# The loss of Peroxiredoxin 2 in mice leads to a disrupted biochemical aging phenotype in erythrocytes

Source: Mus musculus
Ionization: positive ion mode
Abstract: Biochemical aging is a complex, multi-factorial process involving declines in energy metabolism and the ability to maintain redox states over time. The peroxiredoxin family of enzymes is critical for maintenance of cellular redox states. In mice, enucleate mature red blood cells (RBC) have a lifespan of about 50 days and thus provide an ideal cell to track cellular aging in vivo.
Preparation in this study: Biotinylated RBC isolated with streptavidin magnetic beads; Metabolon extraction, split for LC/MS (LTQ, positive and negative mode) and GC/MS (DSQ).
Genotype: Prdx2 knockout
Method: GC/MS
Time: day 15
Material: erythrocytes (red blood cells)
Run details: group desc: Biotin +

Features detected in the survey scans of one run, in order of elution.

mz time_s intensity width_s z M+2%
338.8 914 8.4e4 4 - -
250.8 914 7.2e4 1 - -
329.0 914 6.7e4 4 - -
285.1 914 6.2e4 1 - -
430.2 915 1.5e5 4 - -
264.8 915 8.8e4 3 - -
278.7 915 6.1e4 2 - -
146.3 915 2.0e5 2 - -
163.4 915 8.2e4 1 1 -
239.1 915 7.0e4 1 - -
354.1 915 6.4e4 2 - -
222.1 915 7.5e4 1 - -
205.6 916 1.5e5 2 - -
220.7 917 1.0e5 2 - -
295.0 917 8.0e4 2 - -
190.5 917 1.5e5 1 - -
401.4 917 8.8e4 1 1 -
189.4 917 6.4e4 1 - -
416.1 917 6.0e4 2 - -
77.0 917 7.1e4 7 - -
178.3 917 7.0e4 3 - -
71.1 917 6.0e4 7 - -
280.3 918 1.9e5 4 - -
340.2 918 1.1e5 5 - -
219.1 918 8.8e4 4 - -
95.2 918 7.8e4 1 - -
133.1 918 2.4e5 2 - -
327.3 918 9.8e4 3 - -
203.8 918 9.3e4 6 - -
203.1 918 7.4e4 5 - -
278.5 918 6.5e4 2 - -
313.1 918 6.0e4 4 - -
177.1 918 1.5e5 2 - -
190.0 918 7.7e4 2 - -
401.0 918 6.4e4 6 - -
102.1 918 5.9e4 1 - -
163.1 918 1.2e5 2 - -
149.0 918 1.2e5 3 - -
131.2 918 7.1e4 3 - -
328.1 919 1.2e5 1 - -
96.8 919 9.3e4 3 - -
279.1 919 6.7e4 2 - -
118.5 919 7.4e4 2 - -
103.0 919 7.6e4 3 - -
503.1 919 6.1e4 3 - -
356.1 919 1.0e5 4 - -
117.1 919 9.7e4 6 - -
238.9 919 7.3e4 2 - -
251.1 920 8.0e4 6 - -
71.6 920 7.9e4 2 - -
268.2 920 7.8e4 4 - -
97.0 921 8.0e4 1 - -
134.1 921 7.3e4 5 - -
165.1 921 7.0e4 2 - -
279.6 921 9.2e4 5 - -
253.1 921 8.7e4 5 - -
503.3 921 6.3e4 1 - -
327.0 921 2.1e5 11 - -
203.0 921 8.4e4 1 - -
344.2 921 6.0e4 2 - -
87.1 922 7.9e4 2 - -
223.1 922 7.3e4 2 - -
368.9 922 6.4e4 2 - -
340.4 922 2.4e5 2 - -
148.1 922 1.4e5 5 - -
130.9 922 9.5e4 2 - -
189.2 922 6.9e4 3 - -
131.3 922 8.9e4 1 - -
144.7 922 5.9e4 2 - -
339.2 923 7.5e4 2 - -
115.0 923 7.7e4 1 - -
222.4 923 6.8e4 1 - -
415.0 923 1.2e5 2 - -
197.2 923 1.1e5 4 - -
265.7 923 8.1e4 1 - -
326.0 923 1.1e5 11 - -
134.6 923 9.2e4 2 - -
210.7 923 6.1e4 1 - -
177.0 924 1.3e5 3 - -
340.1 924 1.0e5 1 - -
328.0 924 8.6e4 3 - -
220.3 924 7.7e4 2 - -
382.7 924 5.9e4 1 - -
249.0 924 1.1e5 6 - -
149.1 925 1.0e5 4 - -
503.1 925 6.7e4 1 - -
311.1 925 6.2e4 1 - -
280.6 925 2.4e5 1 - -
220.8 925 1.3e5 2 - -
253.1 925 1.0e5 5 - -
401.1 925 1.0e5 3 - -
266.2 925 9.7e4 3 - -
269.2 925 8.7e4 4 - -
250.1 926 8.0e4 2 - -
295.3 926 6.1e4 1 - -
415.2 926 1.1e5 3 - -
132.4 926 8.7e4 1 - -
340.0 926 8.2e4 2 - -
279.1 926 8.2e4 5 - -
179.2 926 7.2e4 1 - -
190.7 926 2.2e5 2 - -
145.8 926 8.0e4 2 - -
103.0 926 7.4e4 2 - -
204.1 926 7.3e4 6 - -
416.2 926 6.8e4 3 - -
165.1 927 6.0e4 3 - -
223.2 927 1.0e5 2 - -
344.1 927 6.6e4 2 - -
268.1 927 6.5e4 4 - -
135.1 928 1.5e5 5 - -
96.7 928 1.0e5 2 - -
176.2 928 7.8e4 2 - -
220.7 928 1.6e5 1 - -
71.3 928 8.8e4 2 - -
105.0 928 7.7e4 4 - -
339.5 928 7.1e4 2 - -
239.0 928 6.6e4 5 - -
431.1 928 7.7e4 2 - -
89.1 928 6.6e4 2 - -
204.7 928 1.5e5 2 - -
210.1 928 8.1e4 2 - -
77.1 928 8.1e4 2 - -
116.7 928 6.2e4 2 - -
119.0 929 1.1e5 8 - -
189.2 929 6.3e4 2 - -
97.4 929 6.2e4 2 - -
327.5 929 7.0e4 1 - -
428.7 929 7.8e4 2 - -
326.0 929 1.1e5 2 - -
222.1 929 9.7e4 2 - -
145.3 929 6.8e4 1 - -
284.2 929 6.5e4 2 - -
386.8 929 5.9e4 1 - -
179.2 930 6.5e4 3 - -
430.2 930 1.2e5 2 - -
190.1 930 8.2e4 3 - -
354.8 930 8.4e4 3 - -
295.1 930 8.1e4 1 - -
132.1 930 7.2e4 2 - -
357.2 930 6.4e4 3 - -
176.5 930 6.3e4 2 - -
429.2 931 2.5e5 5 - -
205.8 931 2.4e5 1 - -
190.7 931 2.0e5 1 - -
340.0 931 9.5e4 3 - -
268.2 931 8.9e4 5 - -
279.2 931 6.6e4 1 - -
194.1 931 1.0e5 4 - -
324.5 931 8.2e4 3 - -
249.1 931 9.6e4 2 - -
116.8 931 6.5e4 2 - -
415.1 931 1.3e5 8 - -
195.2 931 8.2e4 2 - -
269.2 932 9.2e4 1 - -
339.2 932 8.0e4 2 - -
428.5 932 6.1e4 2 - -
311.0 932 6.0e4 3 - -
252.3 932 5.9e4 4 - -
280.1 932 1.2e5 3 - -
176.1 932 6.1e4 3 - -
251.1 933 1.2e5 3 - -
131.1 933 7.4e4 4 - -
133.9 933 7.4e4 2 - -
340.4 933 1.3e5 3 - -
356.0 933 8.2e4 2 - -
96.8 933 6.3e4 2 - -
149.0 933 1.2e5 2 - -
205.2 934 2.2e5 5 - -
401.7 934 7.1e4 3 1 -
416.1 934 6.3e4 2 - -
179.0 934 7.2e4 1 - -
489.2 934 5.9e4 3 - -
266.2 934 1.1e5 2 - -
55.0 934 5.9e4 1 - -
146.6 935 2.1e5 4 - -
221.1 935 1.9e5 4 - -
279.4 935 9.0e4 7 - -
430.1 935 8.7e4 3 - -
235.1 935 6.1e4 1 - -
251.0 935 1.1e5 11 - -
145.3 935 9.4e4 6 - -
197.3 935 9.1e4 1 - -
121.0 935 7.1e4 2 - -
82.1 935 6.4e4 1 - -
132.1 935 6.2e4 3 - -
399.2 935 6.0e4 4 - -
89.0 935 9.2e4 1 - -
329.0 935 7.1e4 2 - -
195.4 935 6.6e4 1 - -
210.1 935 1.0e5 4 - -
315.0 935 6.9e4 3 - -
339.4 936 7.5e4 3 - -
355.1 936 1.9e5 9 - -
249.1 936 9.2e4 7 - -
430.4 936 7.6e4 2 - -
192.1 936 1.7e5 9 - -
401.1 936 9.2e4 2 - -
70.2 936 6.0e4 2 - -
313.2 936 6.5e4 2 - -
115.0 936 6.1e4 4 - -
